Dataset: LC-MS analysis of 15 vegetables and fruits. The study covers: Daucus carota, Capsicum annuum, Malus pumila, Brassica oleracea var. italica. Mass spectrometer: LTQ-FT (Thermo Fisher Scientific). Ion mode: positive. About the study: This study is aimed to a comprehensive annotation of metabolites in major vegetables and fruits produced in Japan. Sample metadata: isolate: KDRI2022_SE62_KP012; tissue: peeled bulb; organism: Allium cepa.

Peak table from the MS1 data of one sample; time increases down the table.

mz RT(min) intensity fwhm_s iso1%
333.298 7.40 2.8e3 167 -
288.225 7.45 2.2e3 66 -
613.687 7.50 3.9e3 42 -
303.004 7.50 1.5e3 30 -
220.060 7.56 3.1e3 38 -
232.096 7.56 2.0e3 125 -
964.824 7.64 5.2e3 74 -
304.248 7.64 3.5e3 217 -
324.206 7.70 2.8e4 273 -
305.268 7.70 2.3e3 32 -
254.102 7.77 4.5e3 28 -
294.263 7.82 6.1e3 202 -
176.972 7.93 1.7e3 17 -
327.007 7.98 1.3e3 44 -
242.084 8.03 1.6e3 29 -
670.704 8.09 3.0e3 51 -
841.124 8.09 2.4e3 16 -
332.279 8.20 4.7e3 96 -
319.283 8.20 3.1e3 71 -
253.085 8.25 2.1e3 78 -
204.967 8.29 2.1e3 109 -
238.071 8.29 2.0e3 64 -
235.169 8.36 3.0e3 121 -
331.318 8.36 1.9e3 20 -
220.060 8.54 2.0e3 37 -
436.341 8.61 1.3e4 218 -
389.361 8.61 1.5e3 18 -
173.030 8.61 1.4e3 38 -
195.087 8.68 5.2e3 233 -
1121.990 8.68 2.6e3 34 -
229.143 8.68 2.3e3 88 -
163.060 8.68 2.2e3 51 -
176.971 8.68 1.9e3 37 -
354.318 8.73 2.2e3 130 -
391.344 8.73 1.5e3 34 -
232.980 8.78 2.3e3 122 -
274.006 8.84 3.4e3 144 -
331.320 8.90 1.5e3 30 -
288.225 8.98 1.6e3 26 -
327.009 8.98 1.4e3 38 -
355.979 9.45 3.1e4 21 -
309.974 9.50 6.0e4 40 -
582.891 9.50 4.3e4 24 -
378.994 9.50 3.3e4 32 -
283.025 9.56 3.5e4 24 -
583.897 9.60 5.8e4 24 -
711.906 9.60 5.7e4 24 -
194.059 9.60 4.7e4 36 -
670.708 9.66 6.3e4 32 -
402.936 9.66 5.5e4 24 -
185.023 9.73 5.3e4 19 -
839.162 9.73 5.3e4 40 -
641.882 9.73 5.2e4 24 -
190.002 9.73 4.7e4 19 -
174.024 9.73 4.5e4 24 -
268.014 9.79 5.7e4 28 -
371.956 9.79 5.4e4 32 -
467.928 9.79 5.1e4 28 -
324.206 10.09 2.7e4 41 -
436.340 10.09 9.3e3 12 -
198.185 10.09 8.1e3 11 -
391.283 10.15 6.5e3 15 -
287.221 10.19 7.8e3 18 -
775.471 10.29 4.3e4 17 -
315.187 10.35 3.8e4 18 -
492.234 10.41 4.8e4 22 -
156.077 10.68 4.0e4 30 -
287.162 10.83 3.1e4 41 -
385.077 10.83 2.8e4 26 -
528.754 11.04 6.1e4 15 -
719.779 11.04 5.1e4 19 -
676.900 11.11 6.0e4 15 -
401.909 11.17 6.4e4 15 -
967.415 11.17 5.0e4 49 -
677.881 11.34 4.0e4 31 -
266.123 12.27 4.8e4 19 -
261.037 12.32 6.1e4 35 -
585.144 12.37 6.6e4 33 -
426.160 12.41 5.6e4 19 -
462.179 12.41 5.5e4 40 -
454.153 12.47 6.4e4 16 -
284.079 12.47 5.9e4 29 -
370.171 12.52 6.4e4 19 -
325.190 12.52 3.9e4 16 -
685.251 12.75 5.2e4 27 -
520.294 12.93 5.6e4 15 -
520.256 12.93 5.2e4 22 -
520.320 12.93 3.5e4 22 -
839.169 12.99 4.1e4 22 -
520.090 13.03 6.2e4 22 -
416.176 13.03 2.6e4 12 -
546.593 13.13 3.3e4 23 -
847.066 13.18 3.5e4 39 -
1044.381 13.24 5.2e4 19 -
259.082 13.24 2.7e4 35 -
845.078 13.30 2.5e4 23 -
1029.276 13.35 4.5e4 22 -
765.203 13.35 3.2e4 34 -
868.236 13.35 3.2e4 16 -
841.112 13.35 2.2e4 20 -
